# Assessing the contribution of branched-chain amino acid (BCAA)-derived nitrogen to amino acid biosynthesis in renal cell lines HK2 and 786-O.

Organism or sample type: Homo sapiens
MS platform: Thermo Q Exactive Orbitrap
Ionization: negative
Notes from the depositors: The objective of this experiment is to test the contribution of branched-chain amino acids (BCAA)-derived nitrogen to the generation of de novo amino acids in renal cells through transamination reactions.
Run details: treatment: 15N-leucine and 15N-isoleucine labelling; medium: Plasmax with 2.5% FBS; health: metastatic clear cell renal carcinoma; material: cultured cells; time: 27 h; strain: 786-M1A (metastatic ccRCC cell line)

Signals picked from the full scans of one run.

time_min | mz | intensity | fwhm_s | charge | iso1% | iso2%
6.27 | 115.053 | 9.9e5 | 9 | 1 | 6 | -
6.34 | 115.076 | 1.5e6 | 22 | - | - | -
6.34 | 87.045 | 1.0e6 | 19 | - | - | -
6.34 | 143.107 | 9.8e5 | 16 | - | - | -
6.36 | 96.969 | 1.4e7 | 11 | - | - | -
6.40 | 237.124 | 3.8e6 | 39 | 1 | 13 | -
6.40 | 135.029 | 2.1e6 | 10 | - | - | -
6.46 | 273.100 | 1.0e6 | 32 | - | - | -
6.52 | 208.934 | 2.9e7 | 15 | - | - | -
6.52 | 210.931 | 1.3e7 | 16 | 1 | 0 | 6
6.52 | 286.911 | 7.3e6 | 17 | - | - | -
6.52 | 209.933 | 3.1e6 | 16 | 1 | 10 | 36
6.52 | 288.908 | 3.0e6 | 17 | - | - | -
6.52 | 172.957 | 2.4e6 | 27 | - | - | -
6.52 | 135.029 | 2.3e6 | 26 | 1 | 6 | -
6.54 | 94.925 | 5.0e6 | 9 | - | - | -
6.54 | 232.924 | 2.6e6 | 48 | - | - | -
6.54 | 91.022 | 1.2e6 | 16 | - | - | -
6.56 | 96.969 | 1.5e7 | 14 | - | - | -
6.56 | 98.967 | 6.1e6 | 44 | - | - | -
6.56 | 336.898 | 1.3e6 | 21 | 1 | 21 | 14
6.58 | 312.908 | 2.9e6 | 45 | 1 | 25 | -
6.63 | 94.925 | 5.3e6 | 10 | - | - | -
6.63 | 96.922 | 1.1e6 | 11 | - | - | -
6.65 | 92.928 | 7.3e6 | 17 | - | - | -
6.65 | 314.904 | 1.3e6 | 45 | - | - | -
6.69 | 198.954 | 1.6e6 | 41 | - | - | -
6.73 | 252.941 | 1.2e6 | 41 | - | - | -
6.73 | 101.060 | 1.1e6 | 8 | - | - | -
6.77 | 92.928 | 5.7e6 | 13 | - | - | -
6.77 | 330.918 | 3.0e6 | 41 | 1 | 25 | 43
6.79 | 134.894 | 1.9e6 | 6 | - | - | -
6.83 | 96.969 | 1.6e7 | 15 | - | - | -
7.00 | 98.966 | 6.7e6 | 14 | - | - | -
7.02 | 146.082 | 3.8e6 | 11 | - | - | -
7.11 | 96.969 | 1.7e7 | 25 | 1 | 1 | 40
7.13 | 196.074 | 7.4e6 | 14 | 1 | 8 | 36
7.13 | 92.928 | 7.2e6 | 15 | - | - | -
7.13 | 94.925 | 5.3e6 | 25 | - | - | -
7.13 | 146.082 | 5.2e6 | 7 | 1 | 6 | -
7.15 | 391.025 | 1.7e6 | 6 | - | - | -
7.15 | 115.076 | 1.6e6 | 26 | - | - | -
7.15 | 157.036 | 1.0e6 | 6 | 1 | 5 | -
7.17 | 208.934 | 2.4e7 | 8 | - | - | -
7.17 | 111.020 | 1.8e7 | 11 | 1 | 4 | 1
7.17 | 210.931 | 1.0e7 | 8 | - | - | -
7.17 | 215.032 | 8.0e6 | 35 | 1 | 7 | 36
7.17 | 112.017 | 4.6e6 | 10 | 1 | 4 | -
7.17 | 288.908 | 2.6e6 | 9 | - | - | -
7.17 | 209.933 | 2.3e6 | 8 | 1 | 11 | 36
7.19 | 287.051 | 9.5e7 | 11 | 1 | 7 | 2
7.19 | 288.048 | 2.3e7 | 11 | 1 | 10 | 2
7.19 | 243.061 | 2.7e6 | 11 | 1 | 11 | -
7.19 | 167.836 | 1.8e6 | 6 | - | - | -
7.21 | 143.107 | 1.1e6 | 13 | - | - | -
7.23 | 135.029 | 2.0e6 | 11 | 1 | 4 | -
7.25 | 132.867 | 7.8e6 | 32 | - | - | -
7.27 | 134.894 | 3.7e6 | 8 | - | - | -
7.27 | 136.863 | 2.1e6 | 32 | - | - | -
7.30 | 180.066 | 3.2e6 | 20 | - | - | -
7.30 | 87.045 | 1.2e6 | 15 | - | - | -
7.32 | 91.022 | 1.8e6 | 17 | - | - | -
7.32 | 222.097 | 1.4e6 | 19 | 1 | 8 | -
7.32 | 143.107 | 1.3e6 | 104 | - | - | -
7.34 | 134.894 | 2.8e6 | 8 | - | - | -
7.36 | 94.980 | 4.9e6 | 19 | - | - | -
7.38 | 157.123 | 1.2e6 | 24 | - | - | -
7.49 | 115.076 | 2.0e6 | 21 | - | - | -
7.49 | 87.045 | 1.4e6 | 12 | - | - | -
7.51 | 167.020 | 1.1e7 | 20 | 1 | 5 | -
7.51 | 169.833 | 5.8e6 | 24 | - | - | -
7.51 | 167.836 | 4.2e6 | 22 | - | - | -
7.51 | 171.831 | 2.7e6 | 26 | - | - | -
7.51 | 157.123 | 1.2e6 | 8 | - | - | -
7.51 | 100.985 | 1.0e6 | 22 | - | - | -
7.57 | 134.894 | 1.6e6 | 9 | - | - | -
7.60 | 93.034 | 2.1e6 | 40 | - | - | -
7.60 | 123.902 | 1.2e6 | 21 | - | - | -
7.62 | 91.022 | 1.8e6 | 15 | - | - | -
7.62 | 87.045 | 1.4e6 | 8 | - | - | -
7.64 | 100.985 | 1.1e6 | 5 | - | - | -
7.68 | 134.894 | 1.1e6 | 18 | - | - | -
7.70 | 87.045 | 1.3e6 | 5 | - | - | -
7.72 | 217.048 | 5.6e6 | 24 | 1 | 7 | 35
7.74 | 115.076 | 2.0e6 | 74 | - | - | -
7.79 | 181.071 | 3.9e6 | 27 | 1 | 7 | 1
7.79 | 102.056 | 1.1e6 | 20 | 1 | 5 | -
7.83 | 94.980 | 5.8e6 | 28 | - | - | -
7.83 | 172.957 | 2.0e6 | 13 | - | - | -
7.87 | 87.045 | 1.4e6 | 15 | - | - | -
7.87 | 157.123 | 1.1e6 | 16 | - | - | -
7.93 | 172.957 | 2.2e6 | 6 | - | - | -
7.93 | 123.902 | 1.6e6 | 20 | - | - | -
8.02 | 123.902 | 1.7e6 | 13 | - | - | -
8.02 | 96.969 | 9.8e5 | 18 | - | - | -
8.08 | 245.042 | 3.9e6 | 20 | 1 | 6 | -
8.10 | 87.045 | 1.3e6 | 11 | - | - | -
8.10 | 100.985 | 1.3e6 | 28 | - | - | -
8.10 | 157.123 | 1.1e6 | 10 | - | - | -
8.19 | 94.980 | 6.0e6 | 5 | - | - | -
8.23 | 87.045 | 1.3e6 | 6 | - | - | -
8.23 | 157.123 | 1.0e6 | 10 | - | - | -
8.32 | 91.022 | 1.8e6 | 15 | - | - | -
8.36 | 157.123 | 1.1e6 | 5 | - | - | -
8.40 | 172.957 | 4.0e6 | 52 | - | - | -
8.42 | 94.980 | 6.4e6 | 5 | - | - | -
8.42 | 157.123 | 1.1e6 | 18 | - | - | -
8.47 | 195.050 | 2.3e6 | 25 | 1 | 7 | 2
8.57 | 100.985 | 1.3e6 | 43 | - | - | -
8.59 | 215.032 | 1.7e6 | 32 | - | - | -
8.66 | 94.980 | 6.5e6 | 8 | - | - | -
8.78 | 298.113 | 5.0e6 | 13 | 1 | 11 | -
8.81 | 157.123 | 1.2e6 | 10 | - | - | -
8.83 | 124.007 | 3.9e7 | 5 | - | - | -
8.83 | 118.051 | 1.4e7 | 18 | 1 | 5 | 1
8.83 | 292.015 | 2.0e6 | 13 | - | - | -
8.83 | 91.022 | 1.9e6 | 28 | - | - | -
8.83 | 87.045 | 1.4e6 | 34 | - | - | -
8.85 | 93.034 | 2.2e6 | 160 | - | - | -
8.87 | 123.902 | 1.9e6 | 43 | - | - | -
8.87 | 115.076 | 1.9e6 | 9 | - | - | -
8.93 | 91.022 | 1.8e6 | 6 | - | - | -
8.97 | 115.076 | 2.0e6 | 12 | - | - | -
8.99 | 124.007 | 1.2e8 | 10 | 1 | 2 | 5
8.99 | 249.021 | 4.1e6 | 14 | 1 | 4 | 9
9.01 | 91.022 | 1.9e6 | 28 | - | - | -
9.01 | 87.045 | 1.4e6 | 13 | - | - | -
9.03 | 297.972 | 3.7e6 | 24 | - | - | -
9.10 | 94.980 | 6.7e6 | 29 | - | - | -
9.10 | 304.070 | 2.6e6 | 31 | 1 | 10 | -
9.10 | 172.957 | 2.4e6 | 17 | - | - | -
9.14 | 271.003 | 3.9e6 | 27 | 1 | 4 | 9
9.14 | 375.949 | 1.3e6 | 25 | 1 | 16 | -
9.14 | 143.107 | 1.2e6 | 29 | - | - | -
9.16 | 101.060 | 2.1e6 | 95 | - | - | -
9.19 | 115.076 | 1.9e6 | 13 | - | - | -
9.19 | 157.123 | 1.2e6 | 60 | - | - | -
9.27 | 88.040 | 2.1e6 | 6 | - | - | -
9.27 | 194.905 | 1.1e6 | 24 | - | - | -
9.27 | 232.924 | 1.0e6 | 17 | - | - | -
9.29 | 94.980 | 7.6e6 | 6 | - | - | -
9.29 | 115.076 | 1.9e6 | 10 | - | - | -
9.29 | 87.045 | 1.4e6 | 22 | - | - | -
9.34 | 130.050 | 1.6e6 | 14 | 1 | 6 | -
9.34 | 100.985 | 1.3e6 | 27 | - | - | -
9.34 | 154.947 | 1.2e6 | 15 | - | - | -
9.38 | 88.040 | 9.2e6 | 5 | 1 | 4 | -
9.40 | 155.065 | 1.8e6 | 6 | - | - | -
9.42 | 118.051 | 3.7e6 | 20 | - | - | -
9.42 | 334.125 | 1.2e6 | 14 | 1 | 11 | -
9.46 | 88.040 | 1.2e7 | 15 | 1 | 4 | -
9.48 | 94.980 | 8.7e6 | 23 | - | - | -
9.48 | 130.062 | 8.5e6 | 16 | 1 | 4 | 1
9.48 | 155.065 | 2.4e6 | 5 | 1 | 10 | -
9.48 | 123.902 | 2.2e6 | 86 | - | - | -
9.48 | 115.076 | 2.0e6 | 16 | - | - | -
9.48 | 91.022 | 1.9e6 | 10 | 1 | 4 | 4
9.48 | 152.044 | 1.2e6 | 19 | 1 | 6 | 9
9.50 | 283.113 | 1.8e6 | 16 | 1 | 9 | -
9.52 | 171.006 | 1.5e7 | 9 | - | - | -
9.52 | 307.113 | 1.3e6 | 19 | 1 | 13 | -
9.54 | 154.062 | 3.8e7 | 25 | - | - | -
9.54 | 387.164 | 2.8e6 | 15 | 1 | 14 | 3
9.57 | 288.119 | 1.3e6 | 18 | 1 | 11 | 3
9.59 | 197.021 | 3.1e6 | 19 | - | - | -
9.59 | 226.048 | 1.0e6 | 18 | - | - | -
9.59 | 192.987 | 1.0e6 | 20 | - | - | -
9.61 | 318.095 | 2.8e7 | 19 | 1 | 10 | 2
9.61 | 171.006 | 1.7e7 | 11 | 1 | 3 | -
9.61 | 256.095 | 4.0e6 | 19 | 1 | 10 | 1
9.67 | 108.012 | 9.9e5 | 8 | - | - | -
9.69 | 91.022 | 1.9e6 | 8 | - | - | -
9.71 | 115.076 | 1.9e6 | 8 | - | - | -
9.86 | 94.980 | 8.5e6 | 31 | - | - | -
9.86 | 154.947 | 1.5e6 | 10 | - | - | -
9.86 | 143.107 | 1.1e6 | 19 | - | - | -
9.90 | 194.905 | 1.7e6 | 43 | - | - | -
9.99 | 167.043 | 1.1e6 | 6 | - | - | -
10.01 | 91.022 | 1.9e6 | 40 | - | - | -
10.05 | 145.061 | 3.8e7 | 15 | 1 | 0 | 1
10.05 | 319.026 | 2.2e6 | 15 | - | - | -
10.05 | 313.112 | 2.0e6 | 13 | 1 | 11 | -
10.05 | 146.065 | 2.0e6 | 16 | 1 | 2 | -
10.05 | 127.051 | 1.8e6 | 14 | 1 | 5 | -
10.05 | 167.043 | 1.3e6 | 11 | 1 | 5 | -
10.07 | 115.076 | 2.0e6 | 38 | - | - | -
10.07 | 128.035 | 1.1e6 | 16 | 1 | 5 | -
10.09 | 124.007 | 5.3e6 | 5 | - | - | -
10.09 | 96.969 | 4.5e6 | 5 | - | - | -
10.09 | 132.867 | 2.5e6 | 5 | - | - | -
10.09 | 166.054 | 2.3e6 | 192 | - | - | -
10.09 | 100.985 | 2.1e6 | 83 | - | - | -
10.09 | 98.967 | 1.8e6 | 5 | - | - | -
10.09 | 134.865 | 1.7e6 | 5 | - | - | -
10.09 | 183.081 | 1.6e6 | 6 | - | - | -
10.09 | 171.006 | 1.4e6 | 11 | - | - | -
10.09 | 208.934 | 1.4e6 | 5 | - | - | -
10.09 | 146.965 | 1.3e6 | 5 | - | - | -
10.09 | 130.062 | 1.1e6 | 5 | - | - | -
10.09 | 90.971 | 1.0e6 | 44 | - | - | -
